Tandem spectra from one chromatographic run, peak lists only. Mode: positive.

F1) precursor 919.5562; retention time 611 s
mz_array = [919.5554,903.5627,901.5375,692.3116,691.3127,679.3152,674.3079,673.2999,641.2549,640.2455,639.2531,622.2407,621.2347,609.2649,608.2585,593.2739,589.2045,561.2096]
intensity_array = [38,36,18,36,59,16,20,22,14,16,36,34,100,17,14,34,16,23]

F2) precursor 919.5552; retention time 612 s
mz_array = [919.5509,903.5702,902.5532,901.5535,692.3143,691.3071,679.3151,673.2986,641.2598,636.2905,635.2831,622.2366,621.2339,609.2719,594.2737,593.2775,591.2638,561.2073]
intensity_array = [58,17,19,28,42,100,24,24,14,16,34,21,35,16,23,56,19,14]

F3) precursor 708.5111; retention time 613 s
mz_array = [706.5932,665.4546,664.4604,663.4537,609.3994,608.3953,607.3909,553.3326,552.3297,551.3276,496.2715,495.2656,440.2169,439.2020,423.3586]
intensity_array = [7,5,17,32,7,27,65,5,29,85,26,100,5,20,4]

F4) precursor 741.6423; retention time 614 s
mz_array = [612.5220,538.4440,510.4344,482.3860,440.3589,439.3571,426.3153,423.3550,422.3467,421.3433,408.3182,352.2518,296.1904,277.2138,195.0034,175.1472,152.0717,151.1120]
intensity_array = [9,12,9,19,11,36,11,13,26,100,30,18,9,10,6,7,7,7]

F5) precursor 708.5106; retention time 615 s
mz_array = [665.4607,664.4566,663.4532,609.3965,608.3934,607.3911,553.3348,552.3318,551.3283,497.2731,496.2690,495.2656,440.2064,439.2029]
intensity_array = [5,23,48,8,32,81,8,36,100,6,31,99,6,19]

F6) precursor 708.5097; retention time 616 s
mz_array = [665.4568,664.4547,663.4513,609.3948,608.3924,607.3890,553.3331,552.3300,551.3270,497.2719,496.2679,495.2642,440.2060,439.2022]
intensity_array = [5,22,47,7,31,78,6,35,100,5,31,97,5,19]

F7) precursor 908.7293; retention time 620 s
mz_array = [906.5806,905.5753,904.5696,888.5867,887.5645,677.3203,676.3118,675.3195,575.4147,539.2389,519.3474,430.0887,429.0908,359.0281,356.0753,299.0627,239.0957,225.0427]
intensity_array = [86,100,23,11,21,30,42,12,11,17,16,15,20,16,12,16,15,14]

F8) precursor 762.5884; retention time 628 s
mz_array = [762.5833,651.4609,650.4634,624.4235,606.4708,605.4656,495.3573,494.3515,492.3239,448.3381,382.2249,380.2000,337.2150,324.1382,308.1506,306.1355,290.1972,278.1399]
intensity_array = [100,8,11,11,42,7,14,25,10,19,11,8,8,7,7,8,8,9]

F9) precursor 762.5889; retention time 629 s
mz_array = [762.5812,759.6005,650.4649,607.4662,606.4573,604.4545,494.3439,492.3326,448.3350,393.2767,392.2937,392.2725,382.2206,380.2092,336.2670,336.2193,318.1772,107.0880]
intensity_array = [100,8,20,12,10,23,9,11,10,9,8,7,12,9,6,25,8,6]

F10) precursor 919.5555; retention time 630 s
mz_array = [919.5588,917.5632,901.5368,886.5656,641.2917,640.2849,639.2805,608.2610,607.2479,605.2761,604.2646,591.2606,579.2566,578.2879,565.2427,563.2668,536.2465,506.2670]
intensity_array = [100,31,23,22,30,26,48,21,30,24,25,35,44,37,25,46,32,27]

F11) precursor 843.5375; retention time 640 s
mz_array = [843.5487,781.3660,607.3593,566.2453,565.2432,564.2452,522.2495,521.2538,505.2504,504.2406,503.2442,492.2046,491.2209,217.1908,195.1530,179.1058,177.1676,132.1005]
intensity_array = [9,4,3,39,100,4,9,11,5,20,42,4,4,3,3,5,4,4]

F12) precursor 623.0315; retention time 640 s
mz_array = [623.0305,558.0220,542.0068,540.0032,477.9868,475.9975,455.9921,415.9710,393.9771,353.9596,351.9596,333.9440,331.9496,290.0000,269.9378,254.9240,245.9381,208.9607]
intensity_array = [71,36,11,100,12,14,12,11,16,10,12,9,17,12,9,10,17,8]

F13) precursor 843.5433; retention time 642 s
mz_array = [843.5410,567.2558,566.2446,565.2433,522.2551,521.2459,505.2460,504.2426,503.2425]
intensity_array = [5,8,32,100,4,9,3,15,52]

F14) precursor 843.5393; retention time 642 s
mz_array = [843.5471,567.2496,566.2437,565.2427,564.2386,522.2590,521.2533,505.2534,504.2457,503.2428,150.9994]
intensity_array = [4,8,42,100,3,8,15,3,16,59,3]

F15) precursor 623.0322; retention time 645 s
mz_array = [623.0389,621.3428,558.0104,541.0081,540.0041,477.9878,477.0041,475.9933,455.9988,415.9708,413.9759,392.0312,331.9563,289.9465,245.9367,182.9707,149.1295,95.0905]
intensity_array = [97,13,16,25,100,53,15,31,24,29,15,12,40,17,14,12,12,13]

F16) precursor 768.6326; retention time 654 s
mz_array = [766.5687,765.6127,693.5684,579.4726,525.3220,456.1693,337.2350,299.2801,298.2476,257.0667,240.0634,239.0542,227.1257,221.0432,203.1854,198.0787,196.0681,149.0585]
intensity_array = [4,4,4,4,5,4,4,6,5,39,17,100,4,10,4,5,5,13]

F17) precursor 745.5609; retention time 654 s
mz_array = [745.5633,743.6026,700.4650,634.4290,633.4317,521.3101,459.3498,459.3001,437.3598,335.2272,241.0931,241.0555,209.1568,195.1339,195.0582,190.1233,167.0466,151.1500]
intensity_array = [100,4,4,10,27,8,8,5,5,5,6,6,6,8,6,7,5,4]

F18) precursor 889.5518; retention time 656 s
mz_array = [887.5605,886.5704,871.5596,870.5665,869.5532,613.2520,612.2599,611.2451,610.2493,609.2325,595.2471,594.2379,593.2384,592.2669,561.2100,551.2300,534.2175,533.2158]
intensity_array = [23,6,5,5,7,6,14,52,8,4,10,32,100,8,5,6,5,12]

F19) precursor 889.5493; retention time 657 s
mz_array = [887.5712,886.5547,885.5800,885.5338,705.4376,612.2482,611.2515,610.2423,595.2584,594.2430,593.2408,592.2438,561.2062,551.2486,534.2192,533.2657,533.2133,515.2455]
intensity_array = [35,30,10,16,8,13,34,11,12,28,100,11,12,9,20,9,28,8]

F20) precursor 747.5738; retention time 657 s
mz_array = [747.5734,745.5540,683.5687,636.4669,635.4427,634.4369,633.4312,523.3255,521.2989,471.3086,419.3520,307.1907,242.0708,196.0756,191.0913,173.1250,169.0521,149.0915]
intensity_array = [100,36,4,4,23,6,15,5,4,4,4,5,4,5,5,5,4,5]

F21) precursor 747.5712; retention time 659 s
mz_array = [747.5753,745.5614,745.4171,696.6348,638.4721,636.4474,635.4403,634.4388,633.4351,523.3186,463.2679,338.2393,282.2567,278.2542,222.1879,204.1421,180.1355,179.1046]
intensity_array = [100,19,3,3,2,9,11,5,10,6,3,3,3,4,3,3,3,2]

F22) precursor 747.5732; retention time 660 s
mz_array = [747.5721,745.5527,744.5399,637.4653,636.4417,635.4461,634.4323,633.4297,503.2913,337.2330,322.2427,277.1176,242.0697,191.1780,183.0681,167.1050,116.1060]
intensity_array = [100,36,5,5,6,15,5,9,6,5,6,6,9,9,6,8,7]

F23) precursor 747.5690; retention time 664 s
mz_array = [747.5719,745.5574,725.1812,669.6070,636.4509,635.4507,634.4321,523.3442,500.2230,495.3415,427.9916,350.1904,323.1943,313.2645,289.1637,243.0842,169.0506,124.0874]
intensity_array = [100,21,4,4,8,15,4,10,4,5,4,7,4,4,4,6,4,4]

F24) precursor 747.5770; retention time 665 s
mz_array = [747.5711,745.5571,745.5049,636.4340,635.4441,634.4274,633.4194,523.3196,411.1947,349.1992,335.2217,255.2074,233.1879,231.1323,179.1063,164.1507,133.1100,121.0692]
intensity_array = [100,42,4,6,15,5,7,14,8,5,4,5,5,4,4,5,5,5]

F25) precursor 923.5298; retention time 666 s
mz_array = [923.5305,648.2393,647.2389,646.2390,645.2318,628.2242,627.2211,613.1912,602.2554,601.2347,595.1935,595.1356,570.2234,569.2149,553.1990,552.2048,551.2114,209.1316]
intensity_array = [32,3,6,32,100,7,14,5,4,5,9,4,4,10,6,7,14,3]

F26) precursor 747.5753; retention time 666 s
mz_array = [747.5745,745.5576,685.5743,635.4431,634.4449,633.4319,522.3101,521.3109,410.1937,376.2851,351.2194,349.1953,283.2549,173.0887]
intensity_array = [43,100,6,26,9,15,11,16,5,6,7,8,7,6]

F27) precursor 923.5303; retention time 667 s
mz_array = [923.5182,921.5045,647.2310,646.2307,645.2296,628.2274,627.2278,614.2068,602.2480,601.2529,595.1832,569.2065,554.2194,553.2234,551.2031,283.1355,270.2212,217.1135]
intensity_array = [27,8,19,40,100,13,18,7,7,9,8,34,7,6,26,6,11,6]

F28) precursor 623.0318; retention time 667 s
mz_array = [623.0325,558.0147,541.0149,540.0070,477.9879,475.9973,457.9956,455.9902,415.9751,413.9724,393.9646,353.9600,351.9558,291.9437,290.9338,247.9296,167.9986,121.1093]
intensity_array = [73,35,19,100,50,23,15,14,31,19,23,20,25,15,14,14,15,14]

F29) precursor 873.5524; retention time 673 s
mz_array = [873.5498,871.5757,597.2651,596.2574,595.2557,594.2494,593.2671,536.2356,535.2333,533.2599,503.2386,258.0995,193.1008]
intensity_array = [50,4,18,39,100,21,7,20,64,4,7,3,3]

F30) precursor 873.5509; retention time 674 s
mz_array = [873.5466,597.2634,596.2531,595.2527,594.2471,537.2390,536.2383,535.2336]
intensity_array = [50,8,30,100,33,5,18,54]

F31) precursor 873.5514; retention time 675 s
mz_array = [873.5508,597.2629,596.2571,595.2541,594.2466,567.2635,537.2369,536.2381,535.2323,480.3342]
intensity_array = [42,5,36,100,27,3,3,20,57,3]

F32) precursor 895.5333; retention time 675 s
mz_array = [895.5392,892.6030,891.5788,618.2548,617.2327,585.2251,542.2275,541.2203]
intensity_array = [7,4,3,6,13,5,30,100]

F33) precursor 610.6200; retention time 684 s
mz_array = [583.5374,565.5755,368.2221,328.3473,327.3368,312.3195,311.3138,310.3128,309.3261,300.3025,299.3011,284.2841,283.2810,282.2783,281.2979,221.0822,211.1726,153.0201]
intensity_array = [5,6,5,6,22,8,22,100,11,8,29,5,7,99,9,5,6,5]

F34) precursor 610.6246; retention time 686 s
mz_array = [566.5717,565.5627,328.3447,327.3377,312.3256,311.3156,310.3123,309.3280,300.3113,299.3041,283.2814,282.2787,281.2943]
intensity_array = [5,14,9,38,3,20,95,29,9,33,22,100,24]

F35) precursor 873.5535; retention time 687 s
mz_array = [873.5601,871.6074,871.5586,597.2597,596.2558,595.2530,594.2685,593.3188,593.2841,535.2429,279.1607,237.0053]
intensity_array = [9,4,3,11,39,100,13,3,5,8,4,3]

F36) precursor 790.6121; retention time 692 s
mz_array = [724.6287,723.6457,722.6243,636.9950,487.3787,421.2798,420.2707,417.3213,402.2593,340.2783,337.1694,235.2478,217.1225,203.1432,173.0952,120.9845]
intensity_array = [16,19,100,5,6,5,18,6,5,6,5,6,5,7,6,6]

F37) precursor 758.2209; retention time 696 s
mz_array = [503.1069,429.0818,415.0389,361.0270,360.0311,359.0292,355.0706,303.0240,301.0551,300.0633,299.0608,285.0099,281.0518,240.0989,239.0979,226.0466,225.0446,167.0544]
intensity_array = [20,10,21,12,20,41,16,10,20,19,100,11,17,11,39,11,19,35]

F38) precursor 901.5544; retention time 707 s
mz_array = [901.5609,625.2558,624.2590,623.2463,622.2624,607.2614,606.2454,605.2399,589.2481,574.2151,573.2230,573.2001,565.2502,563.2259,545.2147,536.2506,517.2385,502.2315]
intensity_array = [23,41,36,92,46,56,25,100,26,10,12,9,11,12,21,10,10,9]

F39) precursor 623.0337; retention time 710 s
mz_array = [623.0267,621.4088,558.0164,541.0007,540.0092,477.9951,475.9934,455.9918,415.9930,415.9643,413.9806,393.9647,351.9629,347.9701,331.9545,285.9531,212.9827,168.0038]
intensity_array = [83,11,43,14,100,25,39,22,12,11,43,51,22,11,20,12,14,10]

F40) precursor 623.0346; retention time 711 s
mz_array = [623.0308,558.0106,541.0045,540.0079,478.0138,477.9872,475.9951,457.9893,455.9884,415.9755,393.9710,353.9556,351.9531,349.9627,329.9703,289.9413,247.9345,245.9438]
intensity_array = [80,33,17,100,20,23,20,14,39,12,38,21,15,12,15,14,18,17]

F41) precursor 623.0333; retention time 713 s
mz_array = [623.0359,621.3761,558.0164,541.0142,540.0059,478.9905,477.9885,475.9911,458.0034,455.9936,415.9739,413.9695,393.9765,351.9641,291.9791,289.9471,248.9177,247.9365]
intensity_array = [76,11,23,11,100,14,30,29,14,13,31,12,20,12,11,14,12,10]

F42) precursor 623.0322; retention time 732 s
mz_array = [623.0318,558.0187,541.0111,540.0075,478.9928,477.9902,476.9965,475.9939,457.9837,455.9894,415.9734,413.9744,393.9717,353.9578,351.9623,331.9536,289.9395,125.9924]
intensity_array = [100,34,16,95,9,45,5,21,11,18,14,15,14,6,11,16,7,6]

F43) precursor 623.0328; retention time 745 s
mz_array = [623.0317,558.0170,541.0085,540.0059,477.9885,475.9930,457.9814,455.9866,415.9719,413.9788,395.9669,393.9704,353.9554,351.9603,331.9536,329.9600,289.9443,287.9497]
intensity_array = [95,34,14,100,39,26,7,21,15,14,4,21,5,8,13,5,8,5]

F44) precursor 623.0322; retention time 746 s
mz_array = [623.0311,558.0155,541.0061,540.0056,477.9880,475.9935,457.9837,455.9850,415.9727,413.9754,393.9697,353.9554,351.9593,331.9544,291.9391,290.9265,289.9424,287.9484]
intensity_array = [85,29,11,100,37,22,6,20,12,15,26,5,9,11,5,4,7,4]

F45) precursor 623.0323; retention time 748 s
mz_array = [623.0314,558.0149,541.0066,540.0058,478.9887,477.9887,475.9923,457.9877,455.9895,415.9725,413.9777,393.9712,373.9648,351.9612,331.9552,290.9281,289.9445,269.9372]
intensity_array = [92,32,11,100,5,37,25,7,22,15,15,23,4,8,11,5,7,5]

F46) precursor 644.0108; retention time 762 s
mz_array = [644.0104,639.9602,622.0368,603.0255,602.0227,582.0012,562.0049,544.7237,528.6923,517.9901,488.9922,484.8215,469.7834,431.8449,408.8362,322.8714,318.8721,212.9676]
intensity_array = [100,8,14,8,28,7,7,9,7,13,7,7,7,8,7,7,7,7]

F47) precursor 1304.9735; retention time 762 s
mz_array = [1304.9758,1192.8916,860.9138,777.0484,765.9849,755.0516,724.9747,713.9310,712.9612,703.9614,702.9708,701.9608,686.9530,685.9467,683.9530,622.0238,290.9662,236.9284]
intensity_array = [41,6,6,6,6,7,9,6,6,40,13,100,10,10,13,23,6,6]

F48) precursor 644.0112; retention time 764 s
mz_array = [644.0111,639.9818,637.9953,622.0214,603.0289,602.0291,582.0383,579.1090,562.0029,468.8428,463.2258,455.9861,429.0305,427.7213,420.1935,393.9753,312.9924,310.8388]
intensity_array = [100,8,8,19,20,33,9,8,10,9,9,13,8,8,11,9,8,8]

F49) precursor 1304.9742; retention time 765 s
mz_array = [1304.9735,1262.2838,1240.8273,1197.2305,1108.0078,1029.6945,937.7512,896.3493,711.9537,704.9422,703.9750,702.9767,702.6703,701.9608,685.9647,683.9400,622.0315,324.9202]
intensity_array = [37,5,6,5,6,6,6,6,13,6,32,19,6,100,6,23,19,6]

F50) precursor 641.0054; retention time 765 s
mz_array = [636.9868,603.0229,602.0217,577.8512,541.1929,540.0066,525.9866,518.0196,503.9487,496.9077,484.0255,467.8645,441.7762,400.1138,363.9227,280.9811,250.9415,112.0542]
intensity_array = [17,31,100,15,12,16,15,16,12,18,15,14,12,11,14,14,23,15]

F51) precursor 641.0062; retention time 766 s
mz_array = [641.0036,631.0069,622.0182,613.7689,603.0214,602.0198,599.1171,581.2527,572.7651,543.7114,539.9968,505.4777,501.4048,499.9870,461.8146,460.3235,276.8844,210.9329]
intensity_array = [26,15,29,13,16,100,14,18,13,17,14,20,22,14,13,15,14,17]

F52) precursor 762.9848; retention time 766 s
mz_array = [740.9639,739.9611,722.9707,721.9696,719.9632,706.9769,705.9862,695.9720,693.9672,677.9612,622.0281,603.0323,602.0206,582.0232,540.0117,502.0023,393.9723,341.0273]
intensity_array = [17,43,10,37,8,8,10,38,9,100,31,10,42,9,21,10,16,10]

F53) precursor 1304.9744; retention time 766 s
mz_array = [1304.9736,934.3863,813.9747,724.9877,713.9579,711.9494,706.9973,705.9960,704.9690,703.9576,702.9547,701.9625,685.9439,683.9527,675.1841,623.0335,622.0295,173.0224]
intensity_array = [29,6,6,13,9,17,6,5,9,65,33,100,15,15,5,7,26,5]

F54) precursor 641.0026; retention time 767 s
mz_array = [640.9939,622.0202,612.7830,603.0389,602.0229,567.3442,566.9487,550.7436,550.2621,542.6846,541.0159,540.0048,538.4391,534.6890,406.7325,311.9440,291.9384,218.8684]
intensity_array = [21,19,12,9,100,8,8,9,9,16,9,11,10,12,10,8,10,9]

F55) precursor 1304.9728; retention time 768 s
mz_array = [1138.8472,1096.4829,900.6927,794.8281,744.2316,724.9747,711.9631,703.9620,702.9573,701.9621,685.9513,683.9489,644.0312,623.0202,622.0359,510.7137,285.8781,266.9136]
intensity_array = [5,5,5,4,6,8,7,37,14,100,12,18,5,5,20,5,5,5]

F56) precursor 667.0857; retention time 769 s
mz_array = [624.0366,623.0290,622.0274,602.0173,540.0013,477.9915]
intensity_array = [4,16,100,4,11,5]

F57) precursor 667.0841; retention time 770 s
mz_array = [623.0287,622.0276,602.0157,540.0101]
intensity_array = [13,100,4,11]

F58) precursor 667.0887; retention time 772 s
mz_array = [623.0309,622.0299,602.0243,558.0160,540.0029]
intensity_array = [14,100,5,3,12]

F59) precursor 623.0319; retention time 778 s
mz_array = [623.0312,559.0197,558.0167,541.0096,540.0060,478.9883,477.9891,475.9938,457.9816,455.9872,415.9724,413.9766,393.9702,351.9603,331.9533,289.9442,287.9477,269.9380]
intensity_array = [100,5,34,13,97,4,37,23,6,20,13,15,20,7,10,7,5,4]

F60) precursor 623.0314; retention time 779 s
mz_array = [623.0316,558.0159,541.0088,540.0058,477.9892,475.9939,457.9828,455.9863,415.9715,413.9765,395.9664,393.9698,373.9641,353.9542,351.9610,331.9529,329.9585,289.9427]
intensity_array = [98,33,12,100,43,23,8,19,14,15,5,25,5,5,10,14,5,8]

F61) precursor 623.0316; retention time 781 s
mz_array = [623.0327,558.0169,541.0099,540.0064,477.9902,475.9945,457.9838,455.9873,415.9728,413.9771,395.9669,393.9714,353.9560,351.9601,333.9479,331.9532,329.9579,289.9433]
intensity_array = [94,33,11,100,41,24,7,19,15,14,5,24,5,9,5,11,5,7]

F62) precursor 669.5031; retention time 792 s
mz_array = [623.0303,622.0282,602.0350,558.0103,540.0065,475.9958]
intensity_array = [25,100,6,6,11,3]

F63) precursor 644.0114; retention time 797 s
mz_array = [644.0112,637.9897,622.0201,603.0341,602.0192,582.0237,543.0131,486.1321,477.9895,402.4493,393.0213,356.9939,330.0399,288.9470,226.0228,138.9855,99.1169]
intensity_array = [100,6,6,14,24,7,5,5,5,5,7,6,7,6,7,6,8]

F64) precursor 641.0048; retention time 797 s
mz_array = [614.0759,602.0132,436.9192,432.2201,252.9361]
intensity_array = [17,100,20,22,22]

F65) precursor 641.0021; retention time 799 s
mz_array = [622.0272,603.0215,602.0253,582.0131,540.0106,489.9282,402.4407,321.1085,243.0226,223.0561,159.0562]
intensity_array = [19,38,100,30,26,16,16,14,16,13,19]

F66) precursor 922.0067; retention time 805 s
mz_array = [922.0176,843.7136,770.9730,769.0730,722.8040,697.9869,622.0527,610.9797,350.3943,327.9685,297.0847,296.1210,237.1061,222.9771,200.9901,181.0443,175.0110,140.0709]
intensity_array = [100,6,6,6,6,6,11,7,6,6,5,7,6,5,6,7,8,6]

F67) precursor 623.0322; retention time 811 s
mz_array = [623.0328,558.0172,541.0084,540.0068,477.9905,475.9937,457.9835,455.9876,415.9723,413.9778,393.9706,373.9651,351.9608,333.9500,331.9545,291.9398,289.9447,287.9469]
intensity_array = [87,33,12,100,42,24,7,20,13,14,25,5,8,5,11,5,7,5]

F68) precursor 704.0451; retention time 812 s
mz_array = [685.9263,681.4254,645.0098,644.0084,622.0265,617.0032,602.0082,582.0173,527.4219,359.0292,343.9614,328.1494,298.0424,264.0861,229.1177]
intensity_array = [6,5,18,100,18,7,6,11,6,6,5,6,5,7,6]

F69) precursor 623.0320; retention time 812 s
mz_array = [623.0325,558.0167,541.0082,540.0063,478.9843,477.9892,475.9934,457.9848,455.9879,415.9723,413.9771,393.9702,351.9601,333.9497,331.9536,290.9281,289.9422,287.9477]
intensity_array = [90,33,11,100,5,41,24,6,21,16,17,24,9,5,14,5,7,5]

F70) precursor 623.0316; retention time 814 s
mz_array = [623.0317,559.0190,558.0165,541.0090,540.0064,478.9924,477.9890,475.9934,457.9851,455.9872,415.9726,413.9763,393.9703,353.9557,351.9596,331.9543,289.9433,269.9362]
intensity_array = [86,5,33,12,100,5,40,21,6,19,13,13,24,5,9,10,7,4]

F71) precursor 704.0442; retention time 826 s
mz_array = [679.9974,645.0174,644.3408,644.0125,623.9949,602.0148,544.9270,527.1793,396.9607,368.9846,363.1483,352.8874,342.9578,333.9116,316.8987,285.0782,224.0561,193.0381]
intensity_array = [6,8,6,100,6,17,7,5,6,6,6,6,6,5,5,6,7,6]

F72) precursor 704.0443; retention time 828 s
mz_array = [685.9728,665.9727,645.0217,644.0103,623.0215,622.0403,602.0285,582.0201,559.9322,464.1295,445.9387,285.0253,264.9706,138.9971]
intensity_array = [9,5,17,100,6,9,30,5,5,6,6,4,5,6]

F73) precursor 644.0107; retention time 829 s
mz_array = [644.0056,639.9967,637.9729,622.0491,605.0295,602.1992,602.0275,597.9644,595.2474,582.0182,540.9732,481.8674,457.9715,365.1266,327.9585,310.1198,275.0497,242.9259]
intensity_array = [100,9,7,6,5,5,32,7,5,6,7,6,5,5,7,5,6,7]

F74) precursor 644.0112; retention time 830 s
mz_array = [644.0153,641.0292,640.9918,603.0274,602.0233,517.9963,487.3390,470.8761,443.8776,438.9304,352.7562,336.9599,300.0051,255.9675,232.9898,183.1100,167.0319,162.0523]
intensity_array = [100,5,7,5,10,6,4,4,5,4,4,4,5,4,6,4,6,6]

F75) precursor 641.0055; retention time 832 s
mz_array = [622.0253,603.0115,602.0219,561.9376,540.0103,518.0020,471.9792,455.9757,424.3916,361.3394,359.0469,341.1019,288.8260,252.8868,204.9724,149.0603]
intensity_array = [21,15,100,10,14,17,8,14,13,11,8,11,9,10,9,18]

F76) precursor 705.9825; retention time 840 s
mz_array = [705.9868,679.9750,646.0028,645.0088,644.0095,623.0304,602.0278,568.7945,538.0177,531.4883,455.9879,377.0380,195.0162]
intensity_array = [24,8,7,20,100,6,30,5,9,8,9,7,7]

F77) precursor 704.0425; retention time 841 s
mz_array = [646.0350,645.0431,645.0032,644.0118,622.0332,603.0243,602.0129,581.9969,525.0910,451.9675,408.9821,302.9122,301.0258]
intensity_array = [7,7,12,100,7,8,21,6,5,7,6,5,6]

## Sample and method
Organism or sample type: Atta texana
MS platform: maXis
Study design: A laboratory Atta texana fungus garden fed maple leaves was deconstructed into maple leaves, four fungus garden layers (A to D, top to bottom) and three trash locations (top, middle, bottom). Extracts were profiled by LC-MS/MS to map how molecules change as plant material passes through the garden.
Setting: fungus garden layer D
Method: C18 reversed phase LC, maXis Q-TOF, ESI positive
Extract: dichloromethane-methanol (2:1)
Material: fungus garden
Data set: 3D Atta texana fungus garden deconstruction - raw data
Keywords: Atta texana, Fungus-growing Atta texana
Repository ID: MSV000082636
